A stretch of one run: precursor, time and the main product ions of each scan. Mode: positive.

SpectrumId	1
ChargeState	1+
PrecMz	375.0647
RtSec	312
|质荷比|相对强度 %|
|:---|:---|
|70.0660|9|
|73.0477|3|
|91.0580|6|
|209.0011|11|
|287.0483|2|
|289.0052|3|
|315.0424|3|
|333.0540|100|
|343.1153|17|
|359.0662|10|
|361.1263|2|
|375.0647|29|

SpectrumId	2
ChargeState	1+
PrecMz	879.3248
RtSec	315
|质荷比|相对强度 %|
|:---|:---|
|116.9517|2|
|290.7723|2|
|294.0299|2|
|299.0710|3|
|317.0815|70|
|335.0922|28|
|359.0923|100|
|377.1035|18|
|559.1879|8|

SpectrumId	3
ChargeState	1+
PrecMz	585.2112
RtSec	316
|质荷比|相对强度 %|
|:---|:---|
|56.0175|3|
|56.0568|3|
|58.9939|3|
|61.9331|3|
|70.0661|27|
|107.0497|35|
|115.1236|3|
|129.1026|4|
|233.1286|5|
|256.3070|3|
|257.1534|4|
|261.1242|8|
|323.0993|4|
|325.0951|28|
|341.1086|4|
|343.1052|97|
|371.1120|13|
|540.3514|4|
|585.2115|100|

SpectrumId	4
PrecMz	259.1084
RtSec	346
|质荷比|相对强度 %|
|:---|:---|
|84.0452|4|
|86.0972|2|
|98.9759|2|
|102.0556|8|
|107.0499|16|
|120.0814|12|
|125.0715|17|
|130.0656|43|
|131.0690|3|
|132.0814|2|
|144.0812|10|
|146.0604|30|
|152.0586|16|
|153.0663|36|
|158.0970|68|
|168.0812|8|
|186.0921|22|
|188.0711|92|
|203.1185|7|
|214.0869|34|
|231.1134|100|
|241.0981|2|

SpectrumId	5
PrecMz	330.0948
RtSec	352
|质荷比|相对强度 %|
|:---|:---|
|61.0116|2|
|70.0660|100|
|72.0817|3|
|111.9856|2|
|167.0279|29|
|213.0335|13|
|215.0314|16|
|230.1588|2|
|231.1610|3|
|261.0370|3|

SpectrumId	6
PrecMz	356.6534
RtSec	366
|质荷比|相对强度 %|
|:---|:---|
|70.0660|26|
|72.0816|7|
|73.0476|11|
|84.0452|14|
|86.0971|4|
|91.0582|17|
|101.0714|4|
|107.0496|4|
|129.1028|4|
|243.1076|5|
|244.0971|5|
|283.1268|5|
|285.0103|3|
|286.0109|4|
|287.0067|8|
|292.1320|4|
|293.1258|6|
|302.1307|4|
|325.1367|15|
|334.1425|100|
|348.1395|13|
|356.6532|22|

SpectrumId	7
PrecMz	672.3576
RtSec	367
|质荷比|相对强度 %|
|:---|:---|
|84.0450|4|
|86.0972|100|
|101.0716|4|
|120.0663|5|
|153.0663|3|
|181.0611|18|
|198.0881|19|
|199.1811|59|
|213.0876|4|
|227.1759|24|
|231.0979|11|
|293.0774|11|
|296.1971|4|
|310.1043|29|
|325.0115|3|
|327.1312|18|
|342.1302|3|
|359.1570|4|
|411.1525|4|
|428.1785|9|
|446.1909|3|
|672.3613|3|

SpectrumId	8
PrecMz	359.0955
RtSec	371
|质荷比|相对强度 %|
|:---|:---|
|70.0660|8|
|86.0971|2|
|98.9760|15|
|116.0712|2|
|116.9865|4|
|127.0872|2|
|237.0553|20|
|255.0661|25|
|267.0474|9|
|273.0764|4|
|285.0587|100|
|303.0693|78|
|327.0694|50|
|327.1234|2|
|345.0800|32|

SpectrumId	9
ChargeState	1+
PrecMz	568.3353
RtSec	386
|质荷比|相对强度 %|
|:---|:---|
|70.0660|44|
|130.0505|2|
|147.0768|23|
|198.1495|11|
|226.1445|24|
|227.1035|2|
|244.1298|100|

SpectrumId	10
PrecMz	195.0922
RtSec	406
|质荷比|相对强度 %|
|:---|:---|
|70.0659|2|
|98.9760|100|
|102.9688|3|
|116.9864|47|
|131.0020|3|
|134.9968|13|
|149.0125|4|
|163.0185|3|
|177.0076|3|
|185.0713|6|
|195.0919|4|

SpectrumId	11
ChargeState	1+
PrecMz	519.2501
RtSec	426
|质荷比|相对强度 %|
|:---|:---|
|70.0661|3|
|98.9760|53|
|116.9865|18|
|134.9968|3|
|281.1182|3|
|285.1127|8|
|303.1235|3|
|309.1125|22|
|327.1234|100|
|345.1341|20|

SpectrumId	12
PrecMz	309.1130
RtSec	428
|质荷比|相对强度 %|
|:---|:---|
|56.9657|2|
|70.0660|19|
|86.0972|2|
|98.9760|100|
|116.9865|45|
|134.9969|15|
|285.1130|11|
|303.1232|2|
|309.1101|8|

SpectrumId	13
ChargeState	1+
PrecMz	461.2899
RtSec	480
|质荷比|相对强度 %|
|:---|:---|
|70.0665|11|
|86.0977|4|
|110.0719|64|
|138.0666|5|
|169.1339|3|
|170.1373|3|
|178.1343|8|
|183.1497|6|
|197.1292|4|
|198.1325|4|
|206.1294|5|
|211.1448|5|
|223.1560|61|
|251.1508|100|
|264.1429|3|
|265.1458|3|
|319.2137|7|
|330.1936|3|
|348.1883|16|
|361.1951|3|
|362.1985|8|
|433.2937|9|

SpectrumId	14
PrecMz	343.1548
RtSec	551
|质荷比|相对强度 %|
|:---|:---|
|70.0660|45|
|71.0695|3|
|72.0816|7|
|84.0813|2|
|86.0971|4|
|98.9760|100|
|116.0712|3|
|116.9865|50|
|129.1022|2|
|134.9970|8|
|229.1553|3|
|264.0232|2|
|269.1176|5|
|283.1339|4|
|287.1281|13|
|301.0883|9|
|305.1389|3|
|311.1284|12|
|319.0981|3|
|329.1390|75|

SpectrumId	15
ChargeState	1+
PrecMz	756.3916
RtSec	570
|质荷比|相对强度 %|
|:---|:---|
|70.0660|16|
|86.0971|3|
|142.0476|3|
|212.1035|3|
|229.1551|5|
|274.1533|8|
|290.1481|3|
|292.1270|11|
|336.1535|14|
|387.2408|2|
|435.2202|8|
|459.2234|10|
|510.2682|5|
|556.2755|38|
|595.3242|19|
|611.3187|4|
|613.2993|17|
|638.3976|2|
|639.3096|3|
|657.3240|47|
|738.7734|2|
|756.3915|100|

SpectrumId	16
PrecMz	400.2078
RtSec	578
|质荷比|相对强度 %|
|:---|:---|
|70.0660|21|
|71.0694|4|
|82.0659|3|
|84.0816|2|
|109.0766|100|
|110.0800|37|
|206.1295|6|
|207.1330|6|
|218.1375|3|
|234.1245|2|
|235.1275|3|
|264.1429|2|
|275.1397|6|
|276.1432|16|
|373.1957|15|
|400.2070|3|

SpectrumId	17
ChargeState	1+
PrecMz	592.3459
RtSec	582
|质荷比|相对强度 %|
|:---|:---|
|70.0659|40|
|130.0504|4|
|147.0768|24|
|222.1606|14|
|227.1033|7|
|244.1297|100|
|250.1556|13|

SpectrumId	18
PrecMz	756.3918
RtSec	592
|质荷比|相对强度 %|
|:---|:---|
|55.9743|3|
|58.0071|4|
|70.0660|62|
|86.0972|6|
|143.0796|5|
|170.1371|5|
|171.9710|4|
|197.1291|10|
|229.1550|8|
|263.1399|8|
|264.1431|7|
|312.1375|5|
|360.1925|24|
|361.1960|33|
|362.1983|8|
|384.7576|4|
|556.2767|9|
|595.3234|7|
|611.3130|5|
|657.3241|32|
|756.3918|100|

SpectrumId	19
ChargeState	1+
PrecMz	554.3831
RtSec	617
|质荷比|相对强度 %|
|:---|:---|
|70.0660|100|
|71.0693|15|
|72.0817|6|
|86.0971|35|
|87.1005|8|
|116.0709|2|
|126.0555|5|
|183.1495|22|
|184.1533|13|
|195.1135|3|
|211.1448|29|
|212.1482|19|
|213.1510|8|
|229.1552|92|
|230.1587|44|
|231.1604|20|
|244.1295|6|
|324.2282|5|
|325.2325|5|
|326.2081|57|
|344.2455|2|
|554.3828|21|

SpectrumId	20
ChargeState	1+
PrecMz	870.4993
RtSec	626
|质荷比|相对强度 %|
|:---|:---|
|70.0660|35|
|72.0817|2|
|98.0607|3|
|126.0553|5|
|167.1182|2|
|186.1129|12|
|195.1137|6|
|197.1291|6|
|214.1078|51|
|263.1396|72|
|285.1807|3|
|313.1765|42|
|360.1925|100|
|412.2447|19|
|511.3138|3|

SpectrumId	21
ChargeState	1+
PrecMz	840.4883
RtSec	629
|质荷比|相对强度 %|
|:---|:---|
|70.0660|29|
|72.0816|2|
|97.0487|2|
|133.9577|2|
|156.1024|4|
|175.9700|3|
|184.0974|34|
|237.9325|3|
|244.1289|3|
|245.2792|2|
|255.1707|3|
|263.1397|36|
|283.1659|25|
|360.1925|100|
|382.2343|24|
|452.0398|3|
|459.2574|3|
|481.3032|4|
|680.0553|3|

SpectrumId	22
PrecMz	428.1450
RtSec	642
|质荷比|相对强度 %|
|:---|:---|
|70.0660|100|
|72.0816|13|
|169.1340|5|
|171.1133|3|
|197.1290|8|
|199.1083|4|
|263.1396|13|
|280.1663|3|
|296.1973|6|
|298.1767|10|
|309.1222|4|
|337.1171|2|
|355.1278|8|
|360.1926|6|
|369.2501|2|
|395.2664|2|
|397.2454|7|

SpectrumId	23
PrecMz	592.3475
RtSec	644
|质荷比|相对强度 %|
|:---|:---|
|70.0660|100|
|86.0971|7|
|190.1339|3|
|195.1499|4|
|222.1602|13|
|224.1035|16|
|229.1551|62|
|248.1604|3|
|250.1557|6|
|309.1449|6|
|326.2079|5|
|337.1882|4|
|347.1702|3|
|364.1971|4|
|405.1982|3|
|435.2225|4|
|452.2489|3|
|526.3895|3|
|556.7443|3|
|565.3338|3|
|575.3173|3|
|589.1412|3|

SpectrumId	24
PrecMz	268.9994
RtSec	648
|质荷比|相对强度 %|
|:---|:---|
|53.0443|3|
|57.0709|6|
|64.0687|4|
|65.0423|3|
|68.9846|4|
|70.0659|5|
|104.9930|50|
|223.0870|8|
|227.0824|77|
|233.1645|5|
|237.0904|6|
|241.0979|29|
|255.0771|100|
|255.1012|20|
|263.2652|5|

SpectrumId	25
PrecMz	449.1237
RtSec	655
|质荷比|相对强度 %|
|:---|:---|
|70.0660|15|
|86.0971|3|
|332.1161|5|
|361.0825|11|
|376.1065|100|
|449.1229|16|

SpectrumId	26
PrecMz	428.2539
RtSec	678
|质荷比|相对强度 %|
|:---|:---|
|70.0660|19|
|72.0816|4|
|130.0656|14|
|131.0690|6|
|169.0765|5|
|170.0798|4|
|213.0665|7|
|214.0700|7|
|215.0822|14|
|216.0856|13|
|281.0765|3|
|294.0987|4|
|298.0830|6|
|299.0864|11|
|308.1168|10|
|309.1224|31|
|327.1333|4|
|337.1172|16|
|340.1046|9|
|354.1230|15|
|355.1279|100|
|366.1447|4|

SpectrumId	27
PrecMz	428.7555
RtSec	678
|质荷比|相对强度 %|
|:---|:---|
|70.0660|47|
|130.0657|25|
|131.0690|13|
|169.0766|10|
|213.0665|12|
|214.0698|11|
|215.0822|17|
|216.0855|25|
|263.1401|6|
|294.0982|7|
|298.0827|9|
|298.1772|8|
|299.0868|17|
|308.1171|18|
|309.1222|44|
|310.1253|14|
|337.1166|23|
|338.1206|12|
|340.1049|15|
|354.1234|24|
|355.1280|100|
|356.1308|49|

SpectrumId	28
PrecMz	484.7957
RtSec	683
|质荷比|相对强度 %|
|:---|:---|
|70.0660|100|
|71.0693|8|
|72.0816|7|
|86.0972|5|
|120.0812|3|
|132.1024|4|
|140.0711|3|
|169.1341|14|
|170.1374|4|
|197.1291|10|
|198.1325|3|
|247.1653|3|
|263.1397|14|
|264.1438|6|
|296.1976|7|
|297.2012|4|
|360.1926|9|
|361.1960|7|
|395.2665|6|
|396.2694|5|
|397.2463|3|
|409.2088|4|

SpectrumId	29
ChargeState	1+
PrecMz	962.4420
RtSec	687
|质荷比|相对强度 %|
|:---|:---|
|70.0659|7|
|130.0656|8|
|169.0765|3|
|213.0667|7|
|215.0816|20|
|229.1547|10|
|240.0774|6|
|254.0933|3|
|280.0724|7|
|298.0833|14|
|308.1185|24|
|326.2080|22|
|336.1146|18|
|339.1010|11|
|353.1167|7|
|354.1245|100|
|365.1416|3|
|427.1411|61|
|435.8738|2|
|912.9546|2|

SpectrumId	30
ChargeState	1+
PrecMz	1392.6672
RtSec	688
|质荷比|相对强度 %|
|:---|:---|
|169.1340|7|
|263.1398|39|
|310.1409|7|
|360.1927|100|
|381.2139|8|
|409.2088|16|
|508.2768|8|

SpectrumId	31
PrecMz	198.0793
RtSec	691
|质荷比|相对强度 %|
|:---|:---|
|70.0662|56|
|71.0694|59|
|108.8915|52|
|109.1016|35|
|127.0742|40|
|169.1420|47|
|170.1374|100|

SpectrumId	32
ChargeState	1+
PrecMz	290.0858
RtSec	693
|质荷比|相对强度 %|
|:---|:---|
|181.0765|9|
|211.0827|20|
|213.0615|2|
|217.1061|4|
|226.0703|3|
|227.0821|72|
|228.0854|24|
|230.0643|6|
|237.0666|2|
|249.0331|5|
|254.1012|10|
|255.0764|100|
|256.0804|57|
|257.0569|7|
|258.0598|87|
|262.1276|2|
|267.0447|54|
|268.0483|5|
|272.1127|14|
|274.0505|50|
|285.0552|28|
|290.0860|75|

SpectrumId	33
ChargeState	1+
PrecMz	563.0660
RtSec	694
|质荷比|相对强度 %|
|:---|:---|
|70.0660|19|
|185.1082|4|
|212.1185|31|
|255.0759|5|
|265.0058|4|
|283.0172|99|
|296.9957|7|
|301.0270|15|
|308.9960|4|
|315.0059|4|
|327.0071|100|
|353.1980|9|
|378.4065|4|
|401.6750|4|
|457.0745|9|
|474.0722|4|
|475.0856|45|
|476.0532|34|
|483.3040|4|
|504.0478|4|
|519.0769|7|
|563.0649|89|

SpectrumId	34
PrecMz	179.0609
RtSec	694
|质荷比|相对强度 %|
|:---|:---|
|56.9657|35|
|98.9762|9|
|101.0089|9|
|104.9640|36|
|115.0248|3|
|116.9863|5|
|119.0196|16|
|122.9745|13|
|132.9587|40|
|133.0350|35|
|133.0653|4|
|146.9744|18|
|150.9693|36|
|151.0291|16|
|151.0456|7|
|156.0214|8|
|160.0341|18|
|164.9850|19|
|165.0264|100|
|172.0341|5|
|174.0318|65|
|179.0613|17|

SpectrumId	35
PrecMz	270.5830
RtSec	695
|质荷比|相对强度 %|
|:---|:---|
|128.0711|2|
|182.0799|5|
|210.0751|3|
|227.0821|21|
|228.0857|100|
|229.0889|8|
|243.0770|8|
|253.0976|2|
|255.0771|8|
|256.0806|86|
|257.0832|8|

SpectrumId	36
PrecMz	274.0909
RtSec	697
|质荷比|相对强度 %|
|:---|:---|
|144.0448|3|
|145.0482|4|
|181.0767|8|
|209.0716|3|
|227.0821|100|
|228.0856|36|
|237.0663|3|
|249.0337|4|
|255.0771|97|
|256.0805|34|
|267.0447|66|
|268.0486|5|
|270.0319|3|
|274.0911|7|

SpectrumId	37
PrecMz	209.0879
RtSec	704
|质荷比|相对强度 %|
|:---|:---|
|51.0253|8|
|61.0805|8|
|62.9718|7|
|77.8954|7|
|77.9202|8|
|81.0271|8|
|112.0114|8|
|130.0294|9|
|154.0656|56|
|180.9789|9|
|181.0766|100|

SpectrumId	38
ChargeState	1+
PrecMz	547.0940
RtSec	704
|质荷比|相对强度 %|
|:---|:---|
|70.0660|4|
|249.0337|4|
|267.0448|100|
|285.0553|71|
|293.0227|7|
|303.0660|4|
|311.0346|89|
|329.0452|96|
|459.1141|5|
|461.0934|3|
|477.1241|2|
|485.0931|5|
|503.1043|7|
|547.0941|50|

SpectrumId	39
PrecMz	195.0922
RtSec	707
|质荷比|相对强度 %|
|:---|:---|
|56.9657|2|
|98.9760|100|
|116.9865|51|
|131.0020|4|
|134.9969|15|
|149.0126|5|
|165.0264|4|
|174.0316|2|

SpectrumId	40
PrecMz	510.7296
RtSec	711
|质荷比|相对强度 %|
|:---|:---|
|70.0660|30|
|120.0814|20|
|169.1342|3|
|211.0874|5|
|227.0821|36|
|229.0982|4|
|237.0662|5|
|255.0771|100|
|257.0928|22|

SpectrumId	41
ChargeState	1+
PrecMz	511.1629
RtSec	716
|质荷比|相对强度 %|
|:---|:---|
|70.0660|40|
|72.0817|5|
|120.0814|23|
|211.0868|3|
|227.0822|30|
|229.0975|2|
|255.0771|100|
|255.1127|4|
|257.0928|27|

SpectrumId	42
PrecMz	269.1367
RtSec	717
|质荷比|相对强度 %|
|:---|:---|
|181.0766|5|
|209.0716|3|
|227.0821|100|
|255.0771|84|
|269.1365|4|

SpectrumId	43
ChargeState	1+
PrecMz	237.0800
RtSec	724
|质荷比|相对强度 %|
|:---|:---|
|154.0654|3|
|181.0766|24|
|209.0715|7|
|223.0645|2|
|227.0821|100|
|237.0798|17|

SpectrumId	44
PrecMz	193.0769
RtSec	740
|质荷比|相对强度 %|
|:---|:---|
|57.0710|3|
|81.0707|4|
|98.9760|87|
|100.9719|5|
|101.0089|3|
|109.0653|3|
|112.0116|3|
|116.9865|54|
|118.9823|4|
|119.0195|15|
|132.9587|7|
|134.9970|23|
|150.9698|5|
|161.0126|25|
|161.0299|15|
|165.1035|3|
|175.1491|3|
|179.0231|13|
|179.0406|4|
|193.0767|100|

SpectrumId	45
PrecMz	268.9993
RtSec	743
|质荷比|相对强度 %|
|:---|:---|
|104.9929|3|
|181.0766|6|
|209.0718|3|
|227.0821|100|
|255.0771|90|

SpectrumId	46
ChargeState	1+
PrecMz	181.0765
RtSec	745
|质荷比|相对强度 %|
|:---|:---|
|98.9761|100|
|116.9865|60|
|121.0170|3|
|125.0714|2|
|131.0021|4|
|134.9591|5|
|134.9970|22|
|135.0326|5|
|149.0127|5|
|149.0238|9|
|152.9697|3|
|153.0076|2|
|153.1391|5|
|163.0395|4|
|181.0773|14|

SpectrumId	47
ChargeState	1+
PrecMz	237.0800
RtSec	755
|质荷比|相对强度 %|
|:---|:---|
|73.0475|2|
|107.0531|2|
|107.0861|2|
|154.0651|1|
|172.1351|1|
|181.0767|27|
|209.0716|7|
|223.0642|22|
|227.0821|62|
|234.0680|1|
|237.0800|100|

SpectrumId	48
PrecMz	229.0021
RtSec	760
|质荷比|相对强度 %|
|:---|:---|
|70.0661|26|
|125.0715|10|
|153.1027|2|
|181.0978|100|
|201.0663|4|
|211.0864|3|
|229.0018|2|

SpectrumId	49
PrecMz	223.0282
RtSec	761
|质荷比|相对强度 %|
|:---|:---|
|73.0476|37|
|75.0263|4|
|91.0580|28|
|98.9760|19|
|116.9862|8|
|133.0126|4|
|176.9845|5|
|177.0077|6|
|191.0018|5|
|192.9800|7|
|207.0323|79|
|209.0119|100|
|210.9914|7|
|211.0281|6|

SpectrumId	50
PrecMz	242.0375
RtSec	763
|质荷比|相对强度 %|
|:---|:---|
|56.9756|10|
|62.0637|9|
|95.0269|10|
|125.8380|9|
|188.7810|10|
|197.1291|15|
|212.0276|15|
|227.0773|15|
|228.0220|100|
|230.0016|95|
|233.9362|11|
|242.0388|92|

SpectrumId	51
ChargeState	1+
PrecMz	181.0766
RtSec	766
|质荷比|相对强度 %|
|:---|:---|
|98.9761|100|
|107.0859|3|
|116.9865|59|
|121.0170|2|
|125.0713|3|
|131.0020|4|
|134.9590|5|
|134.9969|24|
|135.0326|8|
|149.0128|6|
|149.0238|13|
|152.9695|5|
|153.1026|3|
|153.1391|6|
|163.0396|8|
|167.0562|3|
|181.0765|16|

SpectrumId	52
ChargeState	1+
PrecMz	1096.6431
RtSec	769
|质荷比|相对强度 %|
|:---|:---|
|120.0814|4|
|126.0552|3|
|142.9077|2|
|169.1341|11|
|197.1287|4|
|217.1342|8|
|245.1293|8|
|279.1714|2|
|292.1292|3|
|310.1409|2|
|342.1817|4|
|360.1920|3|
|376.2241|9|
|381.2133|11|
|409.2096|10|
|473.2771|100|
|508.2767|9|
|572.3454|3|
|607.3473|4|
|738.5870|2|
|747.5635|2|
|918.9683|2|

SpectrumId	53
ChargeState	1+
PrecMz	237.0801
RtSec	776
|质荷比|相对强度 %|
|:---|:---|
|57.0708|3|
|73.0477|3|
|91.0581|3|
|107.0529|3|
|181.0768|5|
|209.0719|1|
|219.2118|1|
|223.0642|19|
|225.0800|1|
|227.0821|34|
|237.0799|100|

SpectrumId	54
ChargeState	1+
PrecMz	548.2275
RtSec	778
|质荷比|相对强度 %|
|:---|:---|
|70.0660|9|
|71.9387|2|
|131.9706|2|
|147.0766|3|
|164.0463|3|
|243.2011|2|
|261.0782|23|
|279.0890|5|
|306.0992|16|
|307.0841|22|
|356.1527|4|
|374.1621|100|
|402.1587|5|
|464.0736|3|
|475.0620|3|
|491.0599|3|
|518.6578|3|

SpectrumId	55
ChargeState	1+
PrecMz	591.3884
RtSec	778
|质荷比|相对强度 %|
|:---|:---|
|53.9564|2|
|58.0779|2|
|70.0660|100|
|86.0971|3|
|102.9728|2|
|125.1081|3|
|140.9455|3|
|159.2098|2|
|162.1050|2|
|195.1492|4|
|222.1608|19|
|229.1553|92|
|248.1723|2|
|250.1555|20|
|308.1540|3|
|495.4064|3|
|559.9594|3|

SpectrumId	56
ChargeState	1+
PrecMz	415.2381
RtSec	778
|质荷比|相对强度 %|
|:---|:---|
|56.9657|21|
|70.0661|4|
|98.9760|100|
|116.9865|46|
|119.0862|5|
|134.9969|18|
|173.8480|4|
|185.0857|25|
|203.0959|67|
|206.1173|4|
|209.0854|5|
|218.0904|6|
|221.1065|6|
|227.0959|95|
|245.1065|88|
|263.1168|8|
|287.1174|47|
|305.1280|45|
|313.2060|7|
|316.8611|4|
|373.2268|6|
|387.1512|6|

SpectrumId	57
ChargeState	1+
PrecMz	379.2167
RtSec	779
|质荷比|相对强度 %|
|:---|:---|
|55.9282|3|
|56.9657|7|
|71.0542|3|
|85.9705|2|
|199.9603|3|
|209.0852|13|
|227.0960|100|
|234.1913|3|
|245.1067|50|
|314.3859|4|
|333.1146|37|
|351.1256|4|
|353.3341|3|
|358.4159|3|
|361.1086|13|
|379.2152|4|

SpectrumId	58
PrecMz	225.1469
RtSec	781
|质荷比|相对强度 %|
|:---|:---|
|68.9775|5|
|69.9425|6|
|84.1154|6|
|105.0341|13|
|160.8174|7|
|186.2157|6|
|195.1665|7|
|197.0972|9|
|197.1286|15|
|207.0561|21|
|211.0087|9|
|225.1479|100|

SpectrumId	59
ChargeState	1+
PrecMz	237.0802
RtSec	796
|质荷比|相对强度 %|
|:---|:---|
|57.0708|3|
|73.0476|3|
|91.0581|1|
|107.0530|2|
|177.0919|1|
|181.0767|13|
|195.1022|7|
|207.0324|2|
|209.0721|3|
|209.1180|1|
|223.0643|26|
|225.0442|1|
|225.0804|1|
|227.0822|45|
|237.0800|100|

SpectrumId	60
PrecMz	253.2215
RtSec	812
|质荷比|相对强度 %|
|:---|:---|
|57.0709|7|
|60.0565|28|
|71.0863|1|
|72.0404|1|
|83.0864|3|
|91.0583|1|
|96.9602|1|
|141.0556|2|
|159.8751|2|
|165.1642|1|
|179.1447|2|
|192.1135|3|
|194.0907|1|
|207.1387|9|
|221.0849|8|
|223.1907|2|
|224.1985|21|
|239.0955|19|
|253.2211|100|

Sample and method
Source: Pseudomonas fluorescens
MS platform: Q Exactive
Preparation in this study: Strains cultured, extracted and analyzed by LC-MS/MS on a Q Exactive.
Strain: PgKB31
Dataset: Tiny Earth JGI strains Batch 1
